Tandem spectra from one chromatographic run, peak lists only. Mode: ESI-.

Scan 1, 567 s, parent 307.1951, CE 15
strong (>30%): 96.9591 238.8341 307.1942
medium (5-30%): 79.9584 98.9525 115.9205 116.9277 125.9082 149.0948 188.8772 195.0328 197.0215 225.0547 232.8301 238.8455 239.8407 240.8344 249.0793 252.8126 274.8769 291.2013 293.1191

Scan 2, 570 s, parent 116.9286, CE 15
strong (>30%): 99.9260 116.9284
medium (5-30%): 50.9121 52.9562 74.9640 77.0411 83.0740 84.9646 91.0004 96.0447 100.1060 101.1407 101.8647 104.0252

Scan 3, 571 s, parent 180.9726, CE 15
strong (>30%): 153.3463

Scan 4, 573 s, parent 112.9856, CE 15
strong (>30%): 99.9264
medium (5-30%): 72.0069 84.9203 88.1038 101.0698 107.8861

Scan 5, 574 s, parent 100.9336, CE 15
strong (>30%): 100.9336
medium (5-30%): 67.8887 71.9773

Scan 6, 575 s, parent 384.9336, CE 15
strong (>30%): 206.8967 220.2633 260.9683 299.2641
medium (5-30%): 97.9916 99.9238 108.9895 112.9840 113.1120 114.9480 116.9289 146.0576 162.0323 173.0806 182.0436 196.0178 198.8916 219.8626 274.0381 280.1370 295.8140 323.1969

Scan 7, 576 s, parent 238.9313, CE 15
strong (>30%): 115.9202
medium (5-30%): 125.9304 132.9016 132.9067 159.8958 176.8949 187.0395 191.9383 204.0689

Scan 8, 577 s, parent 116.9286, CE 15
strong (>30%): 99.9259 116.9292
medium (5-30%): 52.0494 55.9464 100.9324 104.9746 116.9258

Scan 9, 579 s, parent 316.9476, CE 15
strong (>30%): 96.9693 112.9840 113.1074 114.9342 116.9278 159.8917 199.8496 247.0763

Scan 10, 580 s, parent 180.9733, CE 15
strong (>30%): 99.9267 132.0538 138.9089 142.0397 161.9088

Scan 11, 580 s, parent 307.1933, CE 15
strong (>30%): 86.0914 96.9591 99.9251 102.9548 115.9205 199.1731 200.8558 232.8294 235.1208 238.8343 239.8346 252.0762 263.2418 268.0256 290.0580 291.0716 307.1951
medium (5-30%): 99.9288 219.0648

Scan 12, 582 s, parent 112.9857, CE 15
strong (>30%): 61.9996 78.9130 91.8930 95.8680 99.9260
medium (5-30%): 77.9338 79.0112 89.0240 92.9877

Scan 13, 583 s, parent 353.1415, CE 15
strong (>30%): 116.9283 353.1401
medium (5-30%): 87.1028 99.9277 100.1171 100.9258 100.9340 117.9297 142.9444 186.0146 197.8573 199.8505 279.1711 281.1617 291.1424 294.7946 296.0700 309.1470 309.1562 310.1548 318.8067 335.1277

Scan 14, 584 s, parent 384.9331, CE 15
strong (>30%): 107.0486 112.9854 118.9267 136.9135 151.1467 238.1643 255.2551 299.2558 316.2589 353.1365 357.1640
medium (5-30%): 182.9241 206.8973 264.0900 277.2694

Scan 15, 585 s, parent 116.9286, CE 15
strong (>30%): 86.9550 99.9248 99.9288 100.9270 116.9288
medium (5-30%): 83.8649 101.9221 105.9549

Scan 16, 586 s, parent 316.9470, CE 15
strong (>30%): 115.9207 116.9280 134.0630 138.9084 175.2213 188.8566 233.8369
medium (5-30%): 143.0505 158.0473 186.0624 204.0054 216.8346 219.8336 275.1603 299.2508

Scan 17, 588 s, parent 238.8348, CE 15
strong (>30%): 105.0461 115.9198 149.9194 159.0544 178.9784 192.8239 199.9608 238.8331

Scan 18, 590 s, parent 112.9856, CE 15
strong (>30%): 54.0378 83.0351 99.9268 102.0593 103.9280
medium (5-30%): 76.0298

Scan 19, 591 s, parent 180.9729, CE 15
strong (>30%): 83.0162 92.5086 116.9205

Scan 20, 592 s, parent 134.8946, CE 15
strong (>30%): 108.0218

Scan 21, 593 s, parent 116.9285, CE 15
strong (>30%): 58.9401 99.9263 101.9223 116.9301
medium (5-30%): 56.0240 62.9980 69.9593 77.8728 97.9772

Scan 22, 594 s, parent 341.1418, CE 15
strong (>30%): 116.9292 183.0111 206.8989 341.1422
medium (5-30%): 97.9318 99.9285 100.9368 111.0810 117.9266 118.9291 120.0499 132.0542 138.9116 160.9452 187.0956 216.9873 222.9306 237.0414 272.0672 297.1559 300.1071

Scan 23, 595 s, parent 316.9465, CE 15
strong (>30%): 94.9176 112.9836 115.9191 116.9302 138.9084 140.8855 159.8932 200.0214

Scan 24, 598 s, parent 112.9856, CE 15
strong (>30%): 74.1030 80.9211 81.0638 89.9879 96.0098 97.9328 99.9239 110.9720
medium (5-30%): 72.8946 99.1119 99.9288

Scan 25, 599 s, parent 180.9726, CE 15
strong (>30%): 109.0184 121.0295 124.9463
medium (5-30%): 65.0548 116.9285 166.8135

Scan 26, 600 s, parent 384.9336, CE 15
strong (>30%): 112.9843 112.9894 116.9276 206.8955
medium (5-30%): 94.9155 113.1499 193.9538 294.8036

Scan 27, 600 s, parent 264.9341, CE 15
strong (>30%): 96.9595 205.9353
medium (5-30%): 115.9039 121.0006 132.9182 163.8116 165.9780 232.8268 236.9392 239.0927

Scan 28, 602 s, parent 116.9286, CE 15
strong (>30%): 54.9707 60.0505 83.0798 85.9102 95.9089 99.9277 101.9227 116.9258

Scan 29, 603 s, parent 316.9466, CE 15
strong (>30%): 84.9388 108.0577 112.9870 114.9337 138.9131 167.8654 183.1038 215.8645 246.0764 251.7640

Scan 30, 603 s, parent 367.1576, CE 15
strong (>30%): 101.9319 116.9261 117.9291 148.9845 183.0023 205.0715 295.1479 300.0323 315.0935 319.2283 321.1312 323.3031 324.2910
medium (5-30%): 100.9324 176.9308

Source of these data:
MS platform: Waters SYNAPT G2-S
